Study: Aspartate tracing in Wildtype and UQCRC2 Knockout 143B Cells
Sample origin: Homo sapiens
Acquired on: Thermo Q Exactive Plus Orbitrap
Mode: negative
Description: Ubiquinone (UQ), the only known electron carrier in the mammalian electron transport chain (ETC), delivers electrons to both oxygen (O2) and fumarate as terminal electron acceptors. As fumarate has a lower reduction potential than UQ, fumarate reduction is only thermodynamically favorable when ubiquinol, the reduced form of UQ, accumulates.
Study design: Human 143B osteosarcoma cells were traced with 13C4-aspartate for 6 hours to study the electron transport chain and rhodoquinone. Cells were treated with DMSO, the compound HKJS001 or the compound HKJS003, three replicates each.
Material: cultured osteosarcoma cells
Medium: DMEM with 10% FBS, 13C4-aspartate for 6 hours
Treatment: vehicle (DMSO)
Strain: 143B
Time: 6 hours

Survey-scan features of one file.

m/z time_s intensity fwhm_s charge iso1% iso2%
145.013 358 4.5e4 14 - - -
162.957 358 4.1e4 45 - - -
141.018 358 3.4e4 7 - - -
128.041 358 3.4e4 6 - - -
153.054 358 3.2e4 23 - - -
105.018 358 3.1e4 9 - - -
127.896 358 2.7e4 44 - - -
183.065 358 2.7e4 7 - - -
113.096 358 2.6e4 23 - - -
299.056 358 2.4e4 14 - - -
188.035 358 2.3e4 10 - - -
125.899 359 5.9e4 6 - - -
149.060 359 3.1e4 20 - - -
565.195 359 3.1e4 13 - - -
72.008 359 2.8e4 45 - - -
165.091 359 2.7e4 35 - - -
113.034 359 2.6e4 19 - - -
139.039 359 2.6e4 7 - - -
94.992 359 2.4e4 12 - - -
354.107 360 1.0e5 13 1 20 -
111.019 361 1.1e5 23 - - -
299.068 361 5.8e4 17 1 14 -
302.000 361 5.4e4 14 - - -
165.055 361 3.9e4 128 - - -
144.065 361 2.9e4 35 - - -
152.034 361 2.5e4 62 - - -
415.174 361 3.0e4 19 - - -
376.089 361 2.4e4 14 - - -
130.050 362 9.1e4 20 - - -
157.115 362 7.7e4 16 - - -
116.049 362 6.3e4 17 - - -
174.040 362 6.0e4 16 - - -
288.060 362 4.7e4 12 - - -
206.033 362 3.3e4 9 - - -
82.040 362 2.7e4 10 - - -
164.107 362 2.6e4 59 - - -
233.021 362 4.9e4 23 - - -
114.935 364 5.3e4 10 - - -
241.038 364 5.0e4 13 - - -
188.075 364 4.9e4 13 - - -
